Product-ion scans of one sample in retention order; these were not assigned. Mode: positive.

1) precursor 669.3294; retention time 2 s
[652.176,1.00 | 295.223,0.78 | 339.918,0.21 | 277.236,0.09 | 650.310,0.06 | 484.301,0.03 | 659.785,0.03 | 151.072,0.02 | 649.152,0.02 | 581.164,0.02 | 193.181,0.02]

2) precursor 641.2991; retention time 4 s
[624.248,1.00 | 267.230,0.48 | 339.919,0.25 | 623.193,0.17 | 621.942,0.06 | 266.267,0.03 | 249.000,0.03 | 606.645,0.03 | 511.263,0.03 | 535.287,0.03 | 634.086,0.02 | 605.567,0.02 | 342.376,0.02]

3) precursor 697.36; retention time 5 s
[323.332,1.00 | 680.413,0.80 | 339.986,0.32 | 679.712,0.22 | 305.369,0.19 | 678.804,0.11 | 209.210,0.07 | 519.291,0.05 | 512.515,0.05 | 381.372,0.04 | 511.456,0.04 | 506.611,0.04 | 661.248,0.03 | 621.848,0.03 | 441.444,0.03 | 223.145,0.03 | 299.239,0.03 | 476.156,0.03]

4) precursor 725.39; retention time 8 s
[351.312,1.00 | 708.381,0.70 | 333.321,0.33 | 540.437,0.23 | 595.314,0.19 | 339.941,0.16 | 707.494,0.15 | 653.699,0.10 | 349.787,0.09 | 567.516,0.09 | 639.431,0.08 | 151.114,0.08 | 706.659,0.08 | 413.184,0.08 | 663.050,0.08 | 442.190,0.07 | 476.270,0.07 | 681.421,0.07]

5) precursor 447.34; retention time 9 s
[289.156,1.00 | 141.108,0.84 | 307.135,0.38 | 85.065,0.29 | 431.090,0.24 | 99.085,0.22 | 429.420,0.12 | 148.958,0.09 | 430.278,0.09 | 287.186,0.05 | 373.110,0.05 | 402.275,0.04 | 385.101,0.04 | 412.353,0.04 | 411.421,0.04 | 404.090,0.03 | 121.003,0.03 | 432.038,0.03]

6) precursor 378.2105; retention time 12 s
[360.411,1.00 | 361.215,0.86 | 123.145,0.54 | 101.078,0.53 | 113.090,0.50 | 115.131,0.47 | 343.340,0.36 | 334.880,0.35 | 315.260,0.35 | 333.121,0.35 | 142.003,0.35 | 141.080,0.31 | 149.187,0.29 | 131.065,0.26 | 248.189,0.26 | 155.103,0.24 | 316.253,0.24 | 85.121,0.23]

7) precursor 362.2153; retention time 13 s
[345.193,1.00 | 317.327,0.32 | 344.422,0.30 | 99.037,0.27 | 141.018,0.16 | 232.227,0.16 | 97.038,0.15 | 95.061,0.13 | 101.004,0.13 | 299.144,0.13 | 113.134,0.12 | 115.048,0.12 | 327.131,0.11 | 179.205,0.10 | 163.173,0.09 | 111.136,0.09 | 217.031,0.09 | 109.089,0.09]

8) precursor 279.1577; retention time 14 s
[205.112,1.00 | 261.126,0.24 | 149.000,0.19 | 262.018,0.05 | 203.808,0.05 | 221.212,0.04 | 243.133,0.04 | 219.232,0.03 | 233.143,0.03 | 175.060,0.03 | 279.155,0.03 | 267.904,0.02 | 139.094,0.02 | 237.115,0.02 | 215.169,0.02 | 234.861,0.02]

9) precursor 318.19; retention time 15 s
[301.197,1.00 | 156.965,0.29 | 255.203,0.22 | 113.061,0.21 | 273.269,0.17 | 169.183,0.15 | 109.133,0.15 | 125.075,0.12 | 300.001,0.12 | 123.093,0.12 | 115.114,0.11 | 95.090,0.11 | 101.004,0.10 | 282.955,0.10 | 183.163,0.10 | 242.921,0.09 | 179.089,0.08 | 141.128,0.08]

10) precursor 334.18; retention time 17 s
[317.079,1.00 | 113.111,0.50 | 289.123,0.39 | 101.054,0.33 | 316.194,0.32 | 171.045,0.30 | 168.948,0.29 | 275.205,0.24 | 137.181,0.23 | 289.967,0.22 | 278.330,0.21 | 99.086,0.21 | 159.175,0.20 | 157.128,0.20 | 271.201,0.16 | 187.162,0.15 | 274.037,0.14 | 254.179,0.14]

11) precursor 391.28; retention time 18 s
[149.039,1.00 | 279.164,0.64 | 113.103,0.20 | 373.137,0.20 | 261.164,0.15 | 167.110,0.12 | 374.129,0.09 | 278.160,0.06 | 136.947,0.04 | 303.022,0.04 | 293.244,0.04 | 333.319,0.04 | 349.966,0.03 | 378.687,0.02 | 289.052,0.02 | 250.221,0.02 | 316.164,0.02 | 280.153,0.02]

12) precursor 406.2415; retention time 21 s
[276.278,1.00 | 389.221,0.93 | 388.280,0.92 | 343.149,0.85 | 361.195,0.68 | 167.142,0.28 | 157.089,0.24 | 155.031,0.24 | 171.064,0.24 | 169.141,0.23 | 318.211,0.19 | 352.954,0.19 | 346.394,0.18 | 109.150,0.18 | 332.285,0.17 | 362.254,0.17 | 371.217,0.17 | 153.019,0.16]

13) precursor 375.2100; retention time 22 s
[330.259,1.00 | 357.202,0.98 | 312.138,0.88 | 358.210,0.87 | 293.185,0.64 | 292.006,0.29 | 162.206,0.28 | 275.179,0.27 | 203.168,0.25 | 330.992,0.24 | 180.936,0.23 | 302.191,0.22 | 311.244,0.21 | 171.174,0.21 | 281.042,0.21 | 172.105,0.19 | 256.165,0.19 | 339.939,0.19]

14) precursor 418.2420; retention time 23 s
[374.285,1.00 | 401.267,0.68 | 356.357,0.65 | 275.249,0.48 | 402.350,0.42 | 338.334,0.37 | 326.735,0.27 | 376.149,0.26 | 149.103,0.25 | 137.000,0.23 | 289.291,0.23 | 265.239,0.23 | 345.096,0.19 | 261.265,0.19 | 408.022,0.18 | 157.062,0.17 | 328.202,0.17 | 111.125,0.17]

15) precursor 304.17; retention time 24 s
[287.069,1.00 | 241.116,0.70 | 259.075,0.39 | 285.956,0.29 | 97.119,0.18 | 99.108,0.14 | 229.181,0.13 | 269.222,0.13 | 262.988,0.13 | 139.117,0.09 | 123.086,0.09 | 260.044,0.08 | 137.054,0.08 | 244.261,0.07 | 208.054,0.07 | 117.044,0.07 | 151.145,0.07 | 141.140,0.06]

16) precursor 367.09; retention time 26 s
[308.975,1.00 | 340.076,0.39 | 349.303,0.26 | 350.277,0.04 | 348.416,0.04 | 321.295,0.04 | 251.270,0.04 | 331.266,0.03 | 227.054,0.03 | 237.277,0.03 | 193.144,0.03 | 293.192,0.03 | 121.122,0.03 | 269.254,0.03 | 311.311,0.02 | 137.041,0.02 | 322.911,0.02 | 296.071,0.02]

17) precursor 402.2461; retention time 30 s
[385.110,1.00 | 386.214,0.53 | 343.087,0.28 | 339.996,0.26 | 367.402,0.25 | 329.196,0.24 | 311.300,0.20 | 322.243,0.19 | 255.084,0.16 | 346.309,0.16 | 137.024,0.15 | 300.219,0.14 | 352.179,0.13 | 305.372,0.12 | 371.093,0.12 | 279.126,0.11 | 269.115,0.11 | 165.144,0.11]

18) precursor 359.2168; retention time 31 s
[341.212,1.00 | 251.105,0.31 | 299.253,0.29 | 271.051,0.26 | 342.301,0.24 | 189.089,0.23 | 267.151,0.21 | 314.069,0.19 | 249.040,0.18 | 285.209,0.17 | 296.144,0.16 | 282.713,0.14 | 179.103,0.13 | 127.054,0.12 | 255.161,0.12 | 142.926,0.12 | 261.211,0.11 | 227.038,0.11]

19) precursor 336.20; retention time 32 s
[318.242,1.00 | 319.214,0.71 | 291.154,0.67 | 115.079,0.21 | 252.149,0.19 | 138.141,0.18 | 301.270,0.18 | 123.115,0.18 | 294.130,0.18 | 165.167,0.13 | 280.100,0.13 | 143.081,0.12 | 285.167,0.12 | 194.193,0.12 | 248.010,0.12 | 131.134,0.11 | 97.119,0.10 | 136.962,0.10]

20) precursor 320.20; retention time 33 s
[303.083,1.00 | 302.237,0.36 | 113.146,0.22 | 285.183,0.21 | 275.210,0.19 | 257.147,0.17 | 99.135,0.15 | 159.165,0.14 | 245.201,0.13 | 97.076,0.12 | 157.159,0.11 | 215.046,0.10 | 109.126,0.10 | 169.219,0.09 | 227.151,0.09 | 260.825,0.09 | 171.029,0.09 | 145.091,0.08]

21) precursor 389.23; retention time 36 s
[371.237,1.00 | 372.263,0.87 | 344.394,0.23 | 331.252,0.18 | 291.107,0.17 | 345.212,0.15 | 343.360,0.14 | 329.242,0.14 | 143.111,0.11 | 223.185,0.11 | 353.327,0.10 | 305.044,0.10 | 99.072,0.08 | 280.311,0.08 | 360.945,0.08 | 195.115,0.08 | 167.128,0.07 | 125.169,0.07]

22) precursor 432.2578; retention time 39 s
[416.245,1.00 | 415.157,0.58 | 373.060,0.36 | 127.058,0.34 | 322.949,0.31 | 275.075,0.27 | 345.068,0.27 | 289.230,0.24 | 388.424,0.22 | 321.024,0.22 | 313.102,0.20 | 398.415,0.20 | 180.822,0.17 | 165.204,0.17 | 370.199,0.16 | 387.290,0.16 | 335.144,0.16 | 349.246,0.13]

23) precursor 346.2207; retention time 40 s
[329.174,1.00 | 328.192,0.24 | 301.168,0.19 | 283.204,0.14 | 311.352,0.13 | 312.295,0.11 | 255.161,0.10 | 157.116,0.08 | 269.227,0.08 | 346.220,0.07 | 216.200,0.06 | 219.202,0.06 | 295.220,0.06 | 257.086,0.06 | 183.223,0.06 | 123.039,0.06 | 271.175,0.05 | 197.157,0.05]

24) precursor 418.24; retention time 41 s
[401.078,1.00 | 373.131,0.62 | 383.069,0.40 | 355.263,0.37 | 400.175,0.33 | 341.235,0.19 | 337.188,0.17 | 299.104,0.13 | 373.976,0.12 | 155.038,0.12 | 230.135,0.11 | 99.097,0.10 | 358.112,0.10 | 97.062,0.09 | 140.853,0.09 | 269.212,0.08 | 195.115,0.08 | 343.183,0.08]

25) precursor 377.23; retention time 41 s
[100.068,1.00 | 196.890,0.86 | 105.086,0.82 | 183.882,0.81 | 176.801,0.80 | 218.200,0.76 | 141.080,0.75]

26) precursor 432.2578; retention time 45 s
[415.176,1.00 | 387.256,0.24 | 397.201,0.22 | 369.215,0.21 | 414.236,0.16 | 113.110,0.13 | 99.062,0.10 | 123.120,0.09 | 322.948,0.08 | 181.135,0.08 | 171.176,0.08 | 111.129,0.08 | 372.301,0.07 | 320.995,0.06 | 302.203,0.06 | 355.337,0.05 | 114.901,0.05 | 149.031,0.05]

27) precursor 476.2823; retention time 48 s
[459.082,1.00 | 460.247,0.85 | 419.176,0.43 | 347.330,0.39 | 432.458,0.35 | 442.171,0.29 | 433.332,0.27 | 365.195,0.24 | 379.273,0.21 | 329.052,0.20 | 240.898,0.20 | 267.301,0.19 | 403.221,0.19 | 361.312,0.19 | 414.343,0.18 | 349.009,0.17 | 197.134,0.16 | 335.107,0.16]

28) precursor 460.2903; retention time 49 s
[443.125,1.00 | 444.255,0.90 | 303.234,0.62 | 416.426,0.57 | 289.221,0.49 | 401.165,0.45 | 307.238,0.28 | 426.269,0.25 | 291.285,0.25 | 417.226,0.25 | 398.219,0.24 | 399.067,0.22 | 405.207,0.19 | 331.140,0.17 | 181.179,0.16 | 358.021,0.16 | 138.063,0.16 | 312.176,0.16]

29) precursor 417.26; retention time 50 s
[399.235,1.00 | 400.256,0.42 | 361.392,0.30 | 372.416,0.28 | 382.088,0.28 | 354.274,0.27 | 319.145,0.25 | 381.180,0.21 | 179.026,0.19 | 213.218,0.19 | 357.023,0.17 | 211.085,0.17 | 336.285,0.17 | 255.095,0.16 | 343.033,0.15 | 141.063,0.14 | 287.025,0.14 | 243.061,0.14]

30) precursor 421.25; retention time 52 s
[403.291,1.00 | 376.281,0.93 | 155.158,0.31 | 404.316,0.24 | 389.297,0.22 | 271.326,0.19 | 333.224,0.18 | 361.205,0.18 | 358.251,0.15 | 232.985,0.13 | 267.316,0.12 | 393.339,0.11 | 119.152,0.11 | 386.330,0.11 | 274.164,0.10 | 109.070,0.10 | 149.121,0.10 | 362.905,0.09]

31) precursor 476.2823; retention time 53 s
[459.293,1.00 | 431.344,0.34 | 441.277,0.24 | 413.383,0.23 | 458.141,0.18 | 346.244,0.17 | 123.157,0.16 | 215.029,0.16 | 399.326,0.13 | 416.370,0.11 | 157.169,0.11 | 417.087,0.10 | 430.312,0.10 | 388.322,0.09 | 313.287,0.09 | 446.215,0.09 | 403.167,0.09 | 389.262,0.09]

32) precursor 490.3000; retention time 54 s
[473.531,1.00 | 431.079,0.52 | 343.406,0.52 | 472.850,0.51 | 361.178,0.49 | 446.267,0.40 | 444.786,0.38 | 433.194,0.37 | 456.083,0.37 | 386.225,0.35 | 315.001,0.34 | 447.100,0.31 | 445.512,0.29 | 329.250,0.28 | 417.448,0.26 | 183.148,0.22 | 429.175,0.22 | 169.149,0.22]

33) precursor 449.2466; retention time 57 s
[432.182,1.00 | 387.233,0.78 | 433.227,0.68 | 405.238,0.58 | 415.278,0.45 | 98.990,0.42 | 123.144,0.39 | 125.063,0.39 | 320.177,0.37 | 157.034,0.33 | 375.927,0.32 | 169.133,0.31 | 363.262,0.31 | 392.115,0.29 | 111.063,0.28 | 390.320,0.25 | 154.115,0.24 | 391.190,0.24]

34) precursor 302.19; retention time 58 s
[285.129,1.00 | 267.178,0.21 | 125.119,0.11 | 243.162,0.09 | 260.939,0.08 | 157.167,0.08 | 127.091,0.07 | 227.093,0.07 | 239.143,0.07 | 257.140,0.06 | 113.130,0.06 | 225.258,0.05 | 228.182,0.04 | 211.055,0.04 | 251.251,0.04 | 139.060,0.04 | 199.046,0.04 | 99.127,0.03]

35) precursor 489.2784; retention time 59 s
[471.228,1.00 | 472.145,0.55 | 401.098,0.50 | 480.939,0.46 | 444.898,0.38 | 426.307,0.36 | 431.280,0.36 | 335.227,0.27 | 433.298,0.22 | 394.652,0.21 | 302.252,0.19 | 330.137,0.18 | 357.306,0.17 | 143.067,0.16 | 196.240,0.16 | 226.013,0.15 | 415.243,0.15 | 413.277,0.15]

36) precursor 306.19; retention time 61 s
[289.247,1.00 | 288.248,0.43 | 225.162,0.28 | 261.108,0.26 | 164.206,0.23 | 260.219,0.23 | 243.112,0.21 | 232.135,0.16 | 159.105,0.15 | 245.184,0.14 | 157.198,0.14 | 265.136,0.13 | 259.270,0.13 | 171.178,0.13 | 246.210,0.12 | 99.108,0.11 | 215.181,0.11 | 221.074,0.10]

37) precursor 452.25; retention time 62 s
[434.384,1.00 | 435.284,0.61 | 322.230,0.43 | 137.155,0.38 | 309.269,0.28 | 354.271,0.23 | 141.166,0.22 | 289.180,0.21 | 408.962,0.19 | 99.098,0.18 | 443.227,0.17 | 125.096,0.16 | 394.674,0.16 | 401.381,0.16 | 407.234,0.15 | 321.103,0.15 | 417.095,0.14 | 416.306,0.14]

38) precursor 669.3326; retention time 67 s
[652.317,1.00 | 295.292,0.80 | 339.887,0.32 | 651.606,0.22 | 650.617,0.15 | 582.643,0.09 | 660.685,0.09 | 633.215,0.08 | 493.371,0.08 | 481.299,0.08 | 484.490,0.07 | 495.183,0.07 | 608.602,0.07 | 423.280,0.07 | 370.280,0.07 | 337.312,0.06 | 611.489,0.06 | 539.367,0.06]

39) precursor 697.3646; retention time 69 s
[680.276,1.00 | 339.986,0.35 | 679.097,0.25 | 305.215,0.20 | 678.227,0.14 | 577.426,0.11 | 497.397,0.11 | 653.477,0.10 | 505.341,0.10 | 417.156,0.09 | 427.373,0.09 | 322.730,0.08 | 509.477,0.08 | 209.140,0.08 | 251.140,0.08 | 591.135,0.07 | 408.297,0.06 | 455.148,0.06]

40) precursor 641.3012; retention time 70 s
[624.365,1.00 | 267.235,0.62 | 623.311,0.30 | 340.267,0.28 | 511.225,0.19 | 597.155,0.16 | 563.366,0.12 | 580.935,0.11 | 305.920,0.11 | 583.547,0.10 | 398.939,0.10 | 341.304,0.10 | 437.243,0.09 | 245.059,0.08 | 596.206,0.08 | 397.172,0.08 | 543.201,0.08 | 609.249,0.08]

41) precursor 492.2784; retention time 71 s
[475.209,1.00 | 476.550,0.43 | 395.172,0.38 | 433.135,0.33 | 457.243,0.24 | 435.408,0.24 | 449.125,0.20 | 382.007,0.19 | 475.908,0.18 | 127.046,0.17 | 433.947,0.17 | 448.372,0.17 | 431.112,0.16 | 387.330,0.15 | 269.126,0.14 | 404.269,0.14 | 301.075,0.11 | 397.030,0.11]

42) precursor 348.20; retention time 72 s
[331.227,1.00 | 329.982,0.72 | 303.181,0.70 | 313.138,0.54 | 284.996,0.38 | 292.090,0.33 | 185.103,0.22 | 113.111,0.19 | 332.214,0.16 | 115.115,0.14 | 297.246,0.13 | 273.132,0.12 | 151.110,0.11 | 306.873,0.11 | 123.130,0.09 | 167.081,0.09 | 99.048,0.09 | 111.051,0.09]

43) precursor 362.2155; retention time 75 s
[345.137,1.00 | 344.204,0.27 | 99.070,0.26 | 299.132,0.24 | 113.086,0.19 | 317.295,0.16 | 111.120,0.15 | 157.186,0.11 | 93.115,0.07 | 295.268,0.07 | 302.303,0.07 | 327.318,0.07 | 203.068,0.06 | 101.134,0.06 | 181.139,0.05 | 123.141,0.05 | 141.158,0.05 | 320.241,0.05]

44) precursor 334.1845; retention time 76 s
[317.124,1.00 | 316.311,0.46 | 271.208,0.44 | 113.136,0.42 | 289.160,0.26 | 299.314,0.26 | 171.141,0.22 | 101.097,0.22 | 115.004,0.21 | 225.143,0.21 | 111.027,0.19 | 169.031,0.19 | 183.210,0.17 | 97.096,0.15 | 213.187,0.13 | 149.148,0.12 | 127.101,0.12 | 153.018,0.11]

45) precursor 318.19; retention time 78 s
[301.202,1.00 | 157.034,0.27 | 97.054,0.16 | 273.337,0.13 | 283.157,0.10 | 300.057,0.10 | 99.057,0.09 | 169.201,0.08 | 123.142,0.08 | 215.170,0.07 | 115.108,0.06 | 255.227,0.04 | 111.151,0.04 | 203.105,0.04 | 155.112,0.04 | 171.089,0.04 | 165.175,0.04 | 167.081,0.04]

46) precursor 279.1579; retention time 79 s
[205.070,1.00 | 261.154,0.25 | 149.048,0.24 | 167.002,0.05 | 219.007,0.04 | 262.121,0.03 | 243.219,0.03 | 234.867,0.02]

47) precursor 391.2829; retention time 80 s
[149.013,1.00 | 279.174,0.79 | 167.039,0.22 | 373.113,0.22 | 261.198,0.17 | 374.229,0.08 | 356.306,0.07 | 328.177,0.05 | 346.164,0.05 | 331.050,0.04 | 181.072,0.04 | 271.167,0.04 | 333.241,0.03 | 332.333,0.03 | 329.023,0.03 | 347.245,0.03 | 364.729,0.03 | 345.145,0.03]

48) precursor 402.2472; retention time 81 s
[385.266,1.00 | 357.275,0.62 | 339.146,0.47 | 366.201,0.24 | 367.214,0.18 | 342.323,0.13 | 298.226,0.10 | 317.672,0.09 | 311.260,0.08 | 355.922,0.08 | 283.084,0.08 | 88.115,0.07 | 271.170,0.07 | 123.021,0.07 | 179.182,0.07 | 337.117,0.07 | 297.268,0.06 | 153.006,0.06]

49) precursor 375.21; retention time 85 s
[358.234,1.00 | 357.293,0.61 | 219.248,0.42 | 101.113,0.31 | 302.284,0.28 | 312.078,0.27 | 293.229,0.26 | 151.158,0.18 | 329.364,0.18 | 331.345,0.17 | 111.034,0.17 | 285.290,0.16 | 358.895,0.16 | 317.686,0.16 | 308.325,0.14 | 99.060,0.13 | 328.674,0.13 | 286.021,0.12]

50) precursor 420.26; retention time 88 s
[403.259,1.00 | 402.264,0.51 | 375.126,0.38 | 385.185,0.35 | 290.272,0.26 | 377.229,0.23 | 409.363,0.21 | 230.174,0.17 | 357.211,0.16 | 369.219,0.15 | 169.147,0.15 | 114.978,0.15 | 329.077,0.14 | 315.139,0.14 | 225.106,0.13 | 101.064,0.13 | 395.669,0.13 | 157.106,0.12]

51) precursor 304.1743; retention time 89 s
[287.184,1.00 | 269.130,0.26 | 286.240,0.23 | 241.217,0.13 | 109.121,0.11 | 99.077,0.08 | 258.272,0.07 | 246.192,0.05 | 123.042,0.05 | 97.039,0.05 | 278.835,0.05 | 268.241,0.04 | 95.115,0.04 | 133.111,0.04 | 246.995,0.04 | 155.160,0.04 | 111.030,0.04 | 288.270,0.04]

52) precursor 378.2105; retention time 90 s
[361.167,1.00 | 319.060,0.28 | 362.019,0.27 | 333.650,0.21 | 335.200,0.16 | 209.175,0.16 | 291.251,0.14 | 277.190,0.14 | 321.207,0.12 | 351.429,0.12 | 279.134,0.09 | 99.009,0.08 | 98.101,0.08 | 265.087,0.07 | 280.892,0.07 | 115.121,0.07 | 127.096,0.07 | 315.285,0.07]

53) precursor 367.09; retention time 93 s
[308.960,1.00 | 349.258,0.76 | 340.111,0.39 | 331.360,0.13 | 307.249,0.12 | 321.159,0.11 | 323.135,0.08 | 165.066,0.07 | 310.214,0.07 | 269.146,0.07 | 237.173,0.06 | 267.299,0.06 | 279.091,0.06 | 350.325,0.05 | 339.135,0.04 | 161.112,0.03 | 179.164,0.03 | 249.093,0.03]

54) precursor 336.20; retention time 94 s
[318.340,1.00 | 291.073,0.75 | 319.268,0.58 | 123.166,0.50 | 273.170,0.48 | 301.167,0.39 | 262.175,0.33 | 115.063,0.30 | 141.165,0.28 | 131.155,0.25 | 277.239,0.22 | 236.172,0.20 | 149.140,0.20 | 151.107,0.19 | 227.280,0.19 | 101.098,0.18 | 249.262,0.18 | 121.136,0.16]

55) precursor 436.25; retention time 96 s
[418.249,1.00 | 391.414,0.74 | 419.217,0.49 | 98.861,0.20 | 375.034,0.17 | 184.967,0.15 | 400.420,0.15 | 323.030,0.14 | 401.221,0.14 | 362.313,0.14 | 373.275,0.13 | 349.309,0.13 | 394.063,0.13 | 113.013,0.13 | 377.192,0.13 | 307.034,0.12 | 392.445,0.12 | 345.227,0.12]

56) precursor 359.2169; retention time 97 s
[342.242,1.00 | 341.320,0.94 | 313.294,0.29 | 229.126,0.24 | 267.062,0.24 | 324.329,0.23 | 330.943,0.21 | 299.138,0.21 | 287.062,0.20 | 165.212,0.18 | 238.136,0.17 | 271.147,0.16 | 230.202,0.15 | 197.053,0.15 | 142.901,0.14 | 315.228,0.14 | 227.016,0.13 | 123.115,0.13]

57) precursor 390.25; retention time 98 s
[373.208,1.00 | 345.248,0.83 | 372.373,0.45 | 327.141,0.41 | 355.251,0.34 | 260.177,0.16 | 113.112,0.13 | 271.211,0.12 | 157.087,0.12 | 285.198,0.12 | 313.272,0.11 | 153.101,0.11 | 306.311,0.10 | 115.062,0.10 | 109.092,0.09 | 202.038,0.09 | 282.942,0.08 | 228.997,0.08]

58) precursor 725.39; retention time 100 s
[351.383,1.00 | 708.251,0.90 | 666.556,0.39 | 540.569,0.38 | 707.101,0.32 | 333.340,0.31 | 531.260,0.24 | 340.082,0.19 | 593.611,0.16 | 461.523,0.16 | 479.116,0.15 | 641.328,0.15 | 335.355,0.14 | 607.688,0.14 | 580.801,0.14 | 477.136,0.13 | 237.127,0.13 | 716.621,0.12]

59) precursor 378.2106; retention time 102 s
[361.211,1.00 | 360.274,0.84 | 97.055,0.63 | 113.126,0.62 | 111.045,0.48 | 248.208,0.40 | 343.263,0.37 | 115.072,0.34 | 157.189,0.33 | 99.112,0.33 | 171.151,0.26 | 231.018,0.26 | 215.087,0.26 | 139.084,0.25 | 123.146,0.23 | 257.165,0.23 | 333.154,0.22 | 315.135,0.19]

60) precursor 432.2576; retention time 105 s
[416.301,1.00 | 415.143,0.58 | 127.152,0.30 | 388.237,0.25 | 389.076,0.25 | 335.143,0.21 | 289.240,0.17 | 373.201,0.17 | 141.068,0.16 | 175.073,0.16 | 370.207,0.16 | 323.038,0.15 | 319.147,0.14 | 320.929,0.13 | 375.319,0.12 | 345.077,0.12 | 99.117,0.10 | 261.252,0.10]

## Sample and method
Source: Homo sapiens
Mass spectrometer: LTQ Orbitrap Velos
Material: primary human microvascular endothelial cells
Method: lipidomics, positive mode, HSS T3 column, LTQ Orbitrap Velos
Treatment: mock infection
Extract: MPLEx chloroform phase (lipids)
Time: 0 h
Title: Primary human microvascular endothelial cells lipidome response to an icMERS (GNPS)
